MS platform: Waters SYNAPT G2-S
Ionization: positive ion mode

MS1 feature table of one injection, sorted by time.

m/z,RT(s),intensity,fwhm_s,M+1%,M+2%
541.7464,1206,1.4e2,38,-,-
337.8616,1209,3.4e2,68,-,-
347.8130,1209,3.4e2,38,-,-
335.8695,1209,3.3e2,34,-,-
534.7368,1209,2.3e2,30,-,-
453.7846,1209,2.3e2,61,-,-
467.7894,1209,1.9e2,26,-,-
247.8933,1209,1.4e2,30,-,-
537.7717,1209,1.4e2,25,-,-
407.8215,1212,7.3e2,80,-,-
370.8361,1212,4.0e2,66,-,-
360.8918,1212,3.7e2,26,-,-
252.8998,1212,3.6e2,50,-,-
407.7883,1212,2.8e2,102,-,-
375.8148,1212,2.3e2,30,-,-
412.8017,1212,2.0e2,26,-,-
209.9285,1212,2.0e2,26,-,-
358.8454,1212,1.6e2,23,-,-
262.8613,1217,6.4e2,57,-,-
396.7951,1217,3.1e2,56,-,-
348.0731,1221,5.5e2,38,-,-
336.8610,1221,3.3e2,159,-,-
419.7779,1221,3.2e2,48,-,-
355.0695,1221,3.2e2,33,-,-
234.8990,1221,3.1e2,32,-,-
552.7499,1221,3.1e2,69,-,-
463.7727,1221,2.8e2,119,-,-
280.8684,1221,2.8e2,44,-,-
370.0519,1221,2.6e2,197,-,-
382.8603,1221,1.6e2,46,-,-
361.8148,1221,1.2e2,26,-,-
428.0301,1224,3.2e2,30,-,-
289.8609,1224,2.3e2,14,-,-
470.8002,1224,1.8e2,40,-,-
370.8290,1224,1.7e2,19,-,-
282.9038,1228,5.4e2,53,-,-
350.8875,1228,3.0e2,38,-,-
408.8172,1228,2.2e2,32,-,-
383.8122,1228,2.1e2,43,-,-
269.9081,1231,5.2e2,38,-,-
430.9067,1231,3.4e2,20,-,-
181.9313,1231,2.4e2,19,-,-
418.8768,1231,2.3e2,163,-,-
425.8216,1231,2.2e2,48,-,-
156.8902,1231,2.2e2,34,-,-
324.8385,1231,2.1e2,28,-,-
319.8584,1231,2.1e2,27,-,-
468.7935,1231,2.0e2,35,-,-
467.7968,1231,2.0e2,15,-,-
179.9145,1231,1.8e2,34,-,-
424.7836,1231,1.4e2,35,-,-
340.8371,1236,3.8e2,84,-,-
302.8896,1236,3.2e2,27,-,-
441.2945,1236,2.5e2,67,-,-
258.8870,1236,2.5e2,43,-,-
477.7762,1236,2.3e2,43,-,-
270.9143,1236,2.0e2,46,-,-
456.7642,1236,1.8e2,43,-,-
326.8407,1236,1.2e2,24,-,-
331.8415,1239,4.0e2,54,-,-
239.8764,1239,3.8e2,70,-,-
352.8309,1239,2.4e2,87,-,-
286.8792,1239,2.3e2,136,-,-
457.7685,1239,2.2e2,59,-,-
130.0503,1239,2.0e2,71,-,-
402.7717,1239,1.7e2,52,-,-
252.8734,1239,1.6e2,39,-,-
309.8429,1239,1.5e2,39,-,-
346.8502,1239,1.5e2,23,-,-
341.8348,1244,5.1e2,28,-,-
282.9072,1244,3.5e2,57,-,-
411.7901,1244,2.6e2,36,-,-
207.9040,1244,2.3e2,72,-,-
412.7612,1244,2.3e2,82,-,-
399.7902,1244,2.2e2,38,-,-
468.7573,1244,2.2e2,65,-,-
284.8748,1244,1.7e2,24,-,-
387.8149,1244,1.7e2,32,-,-
297.8351,1247,4.9e2,86,-,-
234.8619,1247,2.7e2,112,-,-
408.8278,1247,2.7e2,24,-,-
422.8566,1247,2.7e2,59,-,-
429.7635,1247,2.6e2,50,-,-
319.8538,1247,2.6e2,44,-,-
434.7772,1247,2.4e2,119,-,-
368.8371,1247,2.1e2,39,-,-
397.7928,1252,3.1e2,31,-,-
371.8067,1252,2.1e2,28,-,-
319.8445,1252,1.9e2,120,-,-
441.3019,1252,1.4e2,33,-,-
290.8611,1256,5.2e2,36,-,-
414.2731,1256,3.8e2,28,-,-
389.7777,1256,1.6e2,43,-,-
293.8773,1256,1.5e2,24,-,-
241.8859,1259,4.6e2,28,-,-
275.8884,1259,4.5e2,105,-,-
363.8620,1259,4.3e2,136,-,-
251.9015,1259,3.7e2,41,-,-
664.1633,1259,3.6e2,28,-,-
227.8829,1259,2.8e2,33,-,-
264.8627,1259,2.2e2,51,-,-
400.8058,1259,2.1e2,52,-,-
408.7869,1259,2.0e2,44,-,-
462.7762,1259,1.9e2,63,-,-
248.8873,1259,1.4e2,39,-,-
313.8802,1264,6.2e2,36,-,-
401.8090,1264,3.6e2,74,-,-
312.8414,1264,2.6e2,64,-,-
355.0709,1264,2.5e2,182,-,-
251.8710,1264,2.4e2,44,-,-
242.9238,1264,2.3e2,44,-,-
492.7795,1264,1.8e2,49,-,-
173.8681,1264,1.4e2,31,-,-
438.8302,1264,1.2e2,33,-,-
301.8462,1267,6.3e2,79,-,-
269.9113,1267,6.1e2,138,-,-
262.8581,1267,6.0e2,41,-,-
328.8767,1267,5.5e2,113,-,-
357.8384,1267,4.7e2,41,-,-
255.8779,1267,4.2e2,52,-,-
385.8472,1267,3.9e2,36,-,-
234.8997,1267,3.7e2,97,-,-
246.8898,1267,3.3e2,56,-,-
289.8574,1267,3.3e2,49,-,-
309.8551,1267,2.8e2,31,-,-
331.8442,1267,2.8e2,72,-,-
346.8552,1267,2.2e2,58,-,-
381.0788,1267,2.0e2,61,-,-
401.7693,1267,1.5e2,41,-,-
407.8165,1272,5.8e2,36,-,-
324.8332,1272,3.7e2,48,-,-
391.8135,1272,3.0e2,77,-,-
461.7747,1272,2.9e2,48,-,-
320.8591,1272,2.5e2,66,-,-
467.7913,1272,2.4e2,44,-,-
501.7577,1272,2.2e2,41,-,-
323.8321,1272,2.1e2,41,-,-
429.8062,1272,2.0e2,39,-,-
375.8091,1272,2.0e2,64,-,-
417.7782,1272,1.6e2,33,-,-
136.0627,1275,7.9e2,52,-,-
257.1452,1275,4.6e2,28,-,-
348.8857,1275,2.6e2,56,-,-
306.8916,1275,2.5e2,24,-,-
284.8791,1275,2.4e2,48,-,-
477.7804,1275,2.3e2,72,-,-
357.8032,1275,2.2e2,28,-,-
315.8489,1275,1.8e2,31,-,-
235.8748,1275,1.6e2,31,-,-
368.8207,1275,1.5e2,41,-,-
346.8183,1275,1.2e2,36,-,-
270.9075,1280,3.9e2,44,-,-
377.8521,1280,2.2e2,100,-,-
470.7972,1280,2.2e2,33,-,-
424.7893,1280,2.1e2,116,-,-
438.8227,1280,1.5e2,41,-,-
314.8796,1283,3.6e2,36,-,-
286.9166,1283,2.9e2,39,-,-
264.9000,1283,2.5e2,87,-,-
413.7951,1283,2.1e2,44,-,-
269.9037,1283,2.0e2,31,-,-
372.7976,1283,1.6e2,28,-,-
285.8815,1287,9.2e2,89,-,-
224.9085,1287,8.7e2,28,-,-
208.9430,1287,7.9e2,52,-,-
345.8531,1287,4.2e2,127,-,-
396.7889,1287,4.1e2,109,-,-
273.8912,1287,2.7e2,20,-,-
226.9048,1287,2.1e2,20,-,-
278.9004,1287,1.6e2,31,-,-
278.8344,1287,1.3e2,24,-,-
295.8372,1292,6.4e2,24,-,-
362.9205,1292,4.1e2,36,-,-
399.7940,1292,2.8e2,36,-,-
276.9087,1292,2.6e2,92,-,-
447.8062,1292,2.2e2,97,-,-
502.7664,1292,1.8e2,20,-,-
535.7759,1292,1.7e2,36,-,-
135.0026,1295,6.1e2,106,-,-
234.8655,1295,3.9e2,44,-,-
387.8351,1295,3.3e2,56,-,-
246.8613,1295,2.5e2,91,-,-
332.9463,1295,2.3e2,56,-,-
281.8598,1295,2.0e2,87,-,-
248.8814,1295,2.0e2,80,-,-
389.7794,1295,1.9e2,33,-,-
394.7842,1295,1.5e2,56,-,-
242.8820,1295,1.3e2,44,-,-
324.8321,1300,3.5e2,33,-,-
403.8018,1300,3.0e2,63,-,-
317.8184,1300,2.5e2,71,-,-
330.8720,1300,2.2e2,39,-,-
417.8074,1300,2.2e2,64,-,-
289.8557,1303,4.4e2,31,-,-
255.8811,1303,3.7e2,23,-,-
340.8376,1303,3.7e2,61,-,-
309.9341,1303,3.3e2,24,-,-
295.8663,1303,2.8e2,61,-,-
315.8532,1303,2.6e2,67,-,-
216.9412,1303,2.5e2,28,-,-
